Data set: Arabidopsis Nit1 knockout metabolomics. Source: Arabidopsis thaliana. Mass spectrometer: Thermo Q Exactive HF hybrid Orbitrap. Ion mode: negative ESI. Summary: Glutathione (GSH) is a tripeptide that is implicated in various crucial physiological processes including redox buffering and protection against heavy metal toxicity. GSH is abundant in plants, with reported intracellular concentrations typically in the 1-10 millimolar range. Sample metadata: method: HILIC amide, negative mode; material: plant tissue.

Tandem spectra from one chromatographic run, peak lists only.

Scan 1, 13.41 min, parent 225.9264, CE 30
m/z = 61.9871 225.9266
INTENSITY = 100 59

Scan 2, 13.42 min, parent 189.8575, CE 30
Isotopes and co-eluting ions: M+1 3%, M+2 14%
m/z = 61.9871 143.8643 161.8749 189.8574
INTENSITY = 17 100 50 16

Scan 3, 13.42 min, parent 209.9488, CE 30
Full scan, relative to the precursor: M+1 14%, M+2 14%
m/z = 61.9871 209.9489
INTENSITY = 100 79

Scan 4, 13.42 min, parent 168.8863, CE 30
m/z = 61.9871 122.8931
INTENSITY = 10 100

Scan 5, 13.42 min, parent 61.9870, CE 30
m/z = 61.9871
INTENSITY = 100

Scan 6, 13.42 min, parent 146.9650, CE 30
m/z = 61.9871
INTENSITY = 100

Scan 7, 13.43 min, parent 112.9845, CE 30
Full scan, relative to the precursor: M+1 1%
m/z = 56.3259 68.9944 80.4694 103.2193
INTENSITY = 89 100 86 90

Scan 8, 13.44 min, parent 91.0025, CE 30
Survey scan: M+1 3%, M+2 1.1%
m/z = 52.1542 52.2154
INTENSITY = 99 100

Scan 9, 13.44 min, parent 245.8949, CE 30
m/z = 61.9871 199.9014 218.0628 245.8951
INTENSITY = 100 36 2 43

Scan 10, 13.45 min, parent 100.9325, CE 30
m/z = 59.0127 71.0129 73.0283 79.9914 100.9325
INTENSITY = 46 13 78 11 100

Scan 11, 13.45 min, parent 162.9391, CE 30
m/z = 61.9870 116.9195
INTENSITY = 100 5

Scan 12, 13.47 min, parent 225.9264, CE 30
m/z = 61.9871 225.9267
INTENSITY = 100 60

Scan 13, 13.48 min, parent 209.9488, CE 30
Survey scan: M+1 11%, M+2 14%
m/z = 61.9871 209.9489
INTENSITY = 100 79

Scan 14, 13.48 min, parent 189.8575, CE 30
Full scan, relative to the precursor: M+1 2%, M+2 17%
m/z = 61.9871 143.8643 161.8750 189.8576
INTENSITY = 17 100 51 13

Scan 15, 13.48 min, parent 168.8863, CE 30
m/z = 61.9871 122.8932
INTENSITY = 9 100

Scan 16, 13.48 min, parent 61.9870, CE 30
m/z = 61.9871
INTENSITY = 100

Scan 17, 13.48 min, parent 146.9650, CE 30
m/z = 61.9871
INTENSITY = 100

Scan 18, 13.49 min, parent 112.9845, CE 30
m/z = 68.9945 79.3685 85.0280
INTENSITY = 100 65 69

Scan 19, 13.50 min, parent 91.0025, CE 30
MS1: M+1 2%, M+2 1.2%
m/z = 59.3543
INTENSITY = 100

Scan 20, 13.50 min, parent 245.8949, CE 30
m/z = 61.9871 199.9013 219.2492 245.8949
INTENSITY = 100 42 3 42

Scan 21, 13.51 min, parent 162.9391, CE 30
m/z = 61.9871 116.9195
INTENSITY = 100 5

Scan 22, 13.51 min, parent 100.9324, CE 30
m/z = 59.0125 71.0124 73.0283 79.0582 100.9323
INTENSITY = 63 18 100 8 93

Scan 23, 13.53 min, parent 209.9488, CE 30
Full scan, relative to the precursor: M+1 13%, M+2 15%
m/z = 61.9870 209.9487
INTENSITY = 100 71

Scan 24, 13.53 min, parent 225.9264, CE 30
m/z = 61.9871 225.9265
INTENSITY = 100 63

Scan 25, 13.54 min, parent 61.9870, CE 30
m/z = 61.9870
INTENSITY = 100

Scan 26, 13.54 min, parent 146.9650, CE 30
m/z = 61.9871
INTENSITY = 100

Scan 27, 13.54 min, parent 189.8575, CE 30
m/z = 61.9871 143.8643 161.8750 189.8576
INTENSITY = 17 100 48 15

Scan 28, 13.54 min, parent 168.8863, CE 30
m/z = 61.9871 122.8931
INTENSITY = 10 100

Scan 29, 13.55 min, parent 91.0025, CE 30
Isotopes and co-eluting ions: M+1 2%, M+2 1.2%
m/z = 53.0793 56.0114 61.9550 63.0580 63.0810 63.0894 65.0478 68.9956 71.0023 71.9140 71.9337 72.0182 80.0031
INTENSITY = 86 83 81 100 93 72 88 97 94 80 80 86 90

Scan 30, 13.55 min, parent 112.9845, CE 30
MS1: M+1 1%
m/z = 55.7931 68.9944 109.5141
INTENSITY = 100 85 73

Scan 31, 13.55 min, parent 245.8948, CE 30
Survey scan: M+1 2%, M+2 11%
m/z = 61.9870 199.9012 245.8948
INTENSITY = 100 35 38

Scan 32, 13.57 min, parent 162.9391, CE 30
m/z = 61.9870 116.9198
INTENSITY = 100 5

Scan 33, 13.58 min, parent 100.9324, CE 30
m/z = 59.0127 71.0127 73.0282 100.9322
INTENSITY = 51 11 86 100

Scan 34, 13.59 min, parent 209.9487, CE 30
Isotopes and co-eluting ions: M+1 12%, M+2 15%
m/z = 61.9870 209.9488
INTENSITY = 100 76

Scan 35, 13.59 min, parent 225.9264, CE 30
m/z = 61.9871 213.8010 213.8270 225.9266
INTENSITY = 100 3 3 57

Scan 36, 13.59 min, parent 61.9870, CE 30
m/z = 61.9870
INTENSITY = 100

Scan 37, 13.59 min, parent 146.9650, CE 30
m/z = 61.9870
INTENSITY = 100

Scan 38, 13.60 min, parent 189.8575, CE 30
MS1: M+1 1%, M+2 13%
m/z = 61.9871 143.8643 161.8749 189.8576
INTENSITY = 17 100 50 15

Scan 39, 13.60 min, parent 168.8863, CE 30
m/z = 61.9871 122.8931
INTENSITY = 9 100

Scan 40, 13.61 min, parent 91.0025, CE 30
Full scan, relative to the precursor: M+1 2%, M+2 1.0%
m/z = 52.6809 57.2683 61.3480 63.9781 70.2412
INTENSITY = 89 100 86 97 89

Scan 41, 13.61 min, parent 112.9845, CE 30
m/z = 54.4979 68.9946 85.4413 97.3625
INTENSITY = 54 100 51 59

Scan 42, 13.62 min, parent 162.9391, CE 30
m/z = 61.9870 116.9192
INTENSITY = 100 5

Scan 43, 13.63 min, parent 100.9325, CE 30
m/z = 59.0125 73.0282 100.9325
INTENSITY = 56 100 100

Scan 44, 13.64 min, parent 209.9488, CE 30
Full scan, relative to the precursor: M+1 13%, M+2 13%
m/z = 61.9871 209.9489
INTENSITY = 100 72

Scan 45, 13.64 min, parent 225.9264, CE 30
m/z = 61.9871 213.8118 225.9264
INTENSITY = 100 7 69

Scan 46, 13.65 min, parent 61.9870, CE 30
m/z = 61.9870
INTENSITY = 100

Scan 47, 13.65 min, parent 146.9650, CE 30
m/z = 61.9871
INTENSITY = 100

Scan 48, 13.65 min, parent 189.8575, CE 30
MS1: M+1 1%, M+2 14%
m/z = 61.9871 143.8643 161.8749 189.8577
INTENSITY = 18 100 49 13

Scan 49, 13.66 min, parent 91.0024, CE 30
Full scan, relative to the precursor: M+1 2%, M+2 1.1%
m/z = 53.0079 53.0190 74.0403 75.8744 76.0192 77.0765 80.8864 82.0614 83.0188 84.0222 84.9064
INTENSITY = 79 80 79 74 100 80 84 85 75 100 89

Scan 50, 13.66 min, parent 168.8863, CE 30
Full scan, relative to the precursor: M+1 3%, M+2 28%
m/z = 61.9871 122.8931
INTENSITY = 9 100

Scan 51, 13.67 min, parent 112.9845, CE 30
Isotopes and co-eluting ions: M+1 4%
m/z = 59.6058 68.9946 72.4121 77.0548 83.1416 101.8826 105.5927
INTENSITY = 50 100 49 51 49 46 42

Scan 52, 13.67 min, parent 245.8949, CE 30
m/z = 61.9871 199.9015 245.8949
INTENSITY = 100 37 46

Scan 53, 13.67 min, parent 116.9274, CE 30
m/z = 73.0284 99.9248 116.9275
INTENSITY = 4 20 100

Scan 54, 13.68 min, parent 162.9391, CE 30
m/z = 61.9871 116.9201
INTENSITY = 100 4

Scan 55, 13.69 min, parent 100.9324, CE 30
m/z = 59.0126 73.0283 100.9325
INTENSITY = 51 84 100

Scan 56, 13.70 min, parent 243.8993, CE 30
m/z = 61.9870 151.9131 197.9060 218.2537 243.8995
INTENSITY = 100 2 41 2 44

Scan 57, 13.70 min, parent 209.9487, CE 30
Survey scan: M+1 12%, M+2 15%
m/z = 61.9871 209.9489
INTENSITY = 100 76

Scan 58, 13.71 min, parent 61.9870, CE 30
m/z = 61.9870
INTENSITY = 100

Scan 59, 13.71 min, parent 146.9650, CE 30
m/z = 61.9871
INTENSITY = 100

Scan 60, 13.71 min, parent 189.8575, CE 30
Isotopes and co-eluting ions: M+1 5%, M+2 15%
m/z = 61.9870 143.8643 161.8749 189.8574
INTENSITY = 15 100 47 16

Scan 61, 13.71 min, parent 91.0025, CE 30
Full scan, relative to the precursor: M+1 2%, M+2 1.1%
m/z = 55.8554 79.8828
INTENSITY = 100 86

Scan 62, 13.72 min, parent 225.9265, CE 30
m/z = 61.9871 225.9266
INTENSITY = 100 59

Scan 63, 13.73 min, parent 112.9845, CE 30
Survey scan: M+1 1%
m/z = 58.8826 68.9944 70.6839 77.4211 91.8793 101.8923
INTENSITY = 52 100 46 50 54 58

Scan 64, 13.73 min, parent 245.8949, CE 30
m/z = 61.9871 199.9013 245.8948
INTENSITY = 100 41 44

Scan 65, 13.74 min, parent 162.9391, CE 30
m/z = 61.9871 116.9198
INTENSITY = 100 5

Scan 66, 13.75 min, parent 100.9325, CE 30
m/z = 57.0340 59.0126 73.0283 89.9123 100.9325
INTENSITY = 7 46 54 6 100

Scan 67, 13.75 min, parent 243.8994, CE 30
m/z = 61.9871 151.9130 197.9060 243.8994
INTENSITY = 100 3 46 49

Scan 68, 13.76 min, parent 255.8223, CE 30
m/z = 219.8453 255.8219
INTENSITY = 100 2

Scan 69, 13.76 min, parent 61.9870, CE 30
m/z = 61.9871
INTENSITY = 100

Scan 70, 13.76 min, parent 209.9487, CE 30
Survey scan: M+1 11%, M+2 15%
m/z = 61.9871 209.9489
INTENSITY = 100 74

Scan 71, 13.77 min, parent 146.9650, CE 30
m/z = 61.9871
INTENSITY = 100

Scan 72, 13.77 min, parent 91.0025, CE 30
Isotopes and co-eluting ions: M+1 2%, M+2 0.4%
m/z = 52.8626 63.7115
INTENSITY = 100 93

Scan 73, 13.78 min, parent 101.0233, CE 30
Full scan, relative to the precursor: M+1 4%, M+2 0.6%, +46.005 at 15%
m/z = 59.0126 73.0282 85.0432 101.0233
INTENSITY = 59 100 9 48

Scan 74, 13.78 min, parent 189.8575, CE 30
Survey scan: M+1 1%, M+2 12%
m/z = 61.9871 143.8643 161.8751 189.8573
INTENSITY = 16 100 44 16

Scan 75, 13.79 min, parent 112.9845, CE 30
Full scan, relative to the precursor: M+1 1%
m/z = 76.5321 83.4483 103.0683
INTENSITY = 100 95 99

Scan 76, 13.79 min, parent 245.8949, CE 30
m/z = 61.9871 199.9015 213.8126 245.8949
INTENSITY = 100 39 11 43

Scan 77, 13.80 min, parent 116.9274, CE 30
m/z = 73.0284 99.9248 116.9275
INTENSITY = 3 18 100

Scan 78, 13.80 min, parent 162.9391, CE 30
m/z = 61.9871 116.9199
INTENSITY = 100 4

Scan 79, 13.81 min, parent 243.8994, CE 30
m/z = 61.9871 151.9127 197.9061 214.9043 243.8996
INTENSITY = 100 3 40 3 42

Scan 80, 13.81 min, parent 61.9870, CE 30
m/z = 61.9870
INTENSITY = 100

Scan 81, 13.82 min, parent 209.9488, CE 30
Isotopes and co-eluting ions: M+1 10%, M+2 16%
m/z = 61.9871 209.9488
INTENSITY = 100 70

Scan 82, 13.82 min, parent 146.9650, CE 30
m/z = 61.9871
INTENSITY = 100

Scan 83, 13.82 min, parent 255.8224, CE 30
m/z = 219.8454 255.8216
INTENSITY = 100 5

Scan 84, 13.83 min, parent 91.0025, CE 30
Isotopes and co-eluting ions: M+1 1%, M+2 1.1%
m/z = 50.1816 61.2891 65.7165 77.3832 80.4219
INTENSITY = 100 92 89 87 94

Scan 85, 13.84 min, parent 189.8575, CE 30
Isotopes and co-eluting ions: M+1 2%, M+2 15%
m/z = 61.9871 143.8643 161.8750 189.8577
INTENSITY = 17 100 47 14

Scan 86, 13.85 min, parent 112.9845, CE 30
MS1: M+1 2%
m/z = 58.1384 68.9944 72.2177
INTENSITY = 57 100 49

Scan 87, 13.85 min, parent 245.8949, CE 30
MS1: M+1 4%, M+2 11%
m/z = 61.9871 199.9013 245.8952
INTENSITY = 100 36 41

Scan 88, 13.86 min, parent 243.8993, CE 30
m/z = 61.9871 197.9060 243.8996
INTENSITY = 100 42 42

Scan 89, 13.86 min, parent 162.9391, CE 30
m/z = 61.9871 116.9195
INTENSITY = 100 5

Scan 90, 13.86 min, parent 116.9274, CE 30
m/z = 55.4056 83.8064 99.9246 105.7978 116.9274
INTENSITY = 1 2 18 1 100

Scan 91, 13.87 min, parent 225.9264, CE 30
m/z = 61.9871 225.9267
INTENSITY = 100 61
